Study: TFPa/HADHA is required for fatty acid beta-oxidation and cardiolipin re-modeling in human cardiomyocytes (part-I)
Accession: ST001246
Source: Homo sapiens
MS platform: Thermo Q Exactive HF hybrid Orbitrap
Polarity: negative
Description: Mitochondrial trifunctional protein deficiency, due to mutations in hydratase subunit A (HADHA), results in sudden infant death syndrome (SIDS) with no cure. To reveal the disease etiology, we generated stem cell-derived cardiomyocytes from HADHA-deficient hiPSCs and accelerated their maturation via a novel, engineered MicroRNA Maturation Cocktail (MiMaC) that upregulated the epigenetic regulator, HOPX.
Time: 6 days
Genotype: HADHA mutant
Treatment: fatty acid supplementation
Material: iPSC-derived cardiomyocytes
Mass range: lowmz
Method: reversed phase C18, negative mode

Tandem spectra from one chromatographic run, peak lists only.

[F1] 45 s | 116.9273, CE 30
90.0085/1  99.9245/22  116.9272/100

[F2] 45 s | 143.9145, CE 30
99.9246/100  143.9147/10

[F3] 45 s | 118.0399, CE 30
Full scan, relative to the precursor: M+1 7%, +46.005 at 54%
73.9995/10  91.0288/47  100.9249/78  118.0396/100

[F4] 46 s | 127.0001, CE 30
80.2811/100

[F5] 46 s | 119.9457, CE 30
108.5625/89  109.5707/100

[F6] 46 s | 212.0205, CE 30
92.0493/29  134.0268/6  136.0428/18  141.0005/28  146.0965/41  148.1121/100  156.0115/17

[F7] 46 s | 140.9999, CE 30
129.9299/91  136.9841/100

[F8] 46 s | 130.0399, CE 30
70.1329/14  89.0130/17  130.0402/100

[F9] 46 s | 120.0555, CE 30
79.0288/8  85.0429/6  118.0599/5  120.0555/100

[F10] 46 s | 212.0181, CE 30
92.0493/32  136.0427/21  141.0004/31  146.0966/51  148.1122/100  156.0114/20

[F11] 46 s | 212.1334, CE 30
92.0494/30  134.0267/5  136.0426/21  141.0004/33  146.0965/46  148.1121/100  156.0114/20  212.1373/7

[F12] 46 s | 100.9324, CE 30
99.9246/71  100.9246/18  100.9323/100

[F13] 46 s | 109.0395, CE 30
82.0286/16  109.0395/100

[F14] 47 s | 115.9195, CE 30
89.0133/70  99.9246/17  115.9196/100

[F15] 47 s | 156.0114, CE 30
77.0939/1  78.9724/2  92.0493/41  127.1456/1  129.0447/3  156.0115/100

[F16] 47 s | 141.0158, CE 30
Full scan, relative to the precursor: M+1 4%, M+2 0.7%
114.0085/54  141.0195/100

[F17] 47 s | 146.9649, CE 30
79.4129/92  106.8275/94  111.4828/100

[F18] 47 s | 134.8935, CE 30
78.8311/1  83.6082/1  85.1814/1  134.8936/100

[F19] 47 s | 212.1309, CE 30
92.0493/28  136.0427/21  141.0004/29  146.0965/44  148.1122/100  156.0113/20

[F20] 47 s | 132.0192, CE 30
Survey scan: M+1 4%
77.0132/100  91.0289/58  98.9789/25

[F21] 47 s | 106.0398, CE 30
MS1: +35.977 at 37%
74.8411/3  79.6938/3  89.8732/3  106.0399/100

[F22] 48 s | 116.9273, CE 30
90.0084/2  99.9246/24  116.9272/100

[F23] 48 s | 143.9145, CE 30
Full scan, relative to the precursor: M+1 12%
99.9246/100  143.9147/12

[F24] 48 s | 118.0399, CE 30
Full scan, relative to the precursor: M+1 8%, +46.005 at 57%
91.0290/46  99.1296/11  99.9234/9  100.9248/73  118.0399/100

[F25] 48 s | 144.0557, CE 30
99.9246/100

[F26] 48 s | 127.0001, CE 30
78.9033/97  80.5219/100  88.0251/93  90.7185/93  102.4800/91  113.5331/83

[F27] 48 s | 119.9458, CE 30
93.0078/100

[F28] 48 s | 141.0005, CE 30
83.9242/71  87.8893/81  114.0088/100

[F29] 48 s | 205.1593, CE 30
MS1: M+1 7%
86.0858/1  160.9530/2  162.8927/3  181.0633/2  205.1593/100

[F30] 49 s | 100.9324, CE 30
99.9246/70  100.9246/16  100.9323/100  100.9662/3
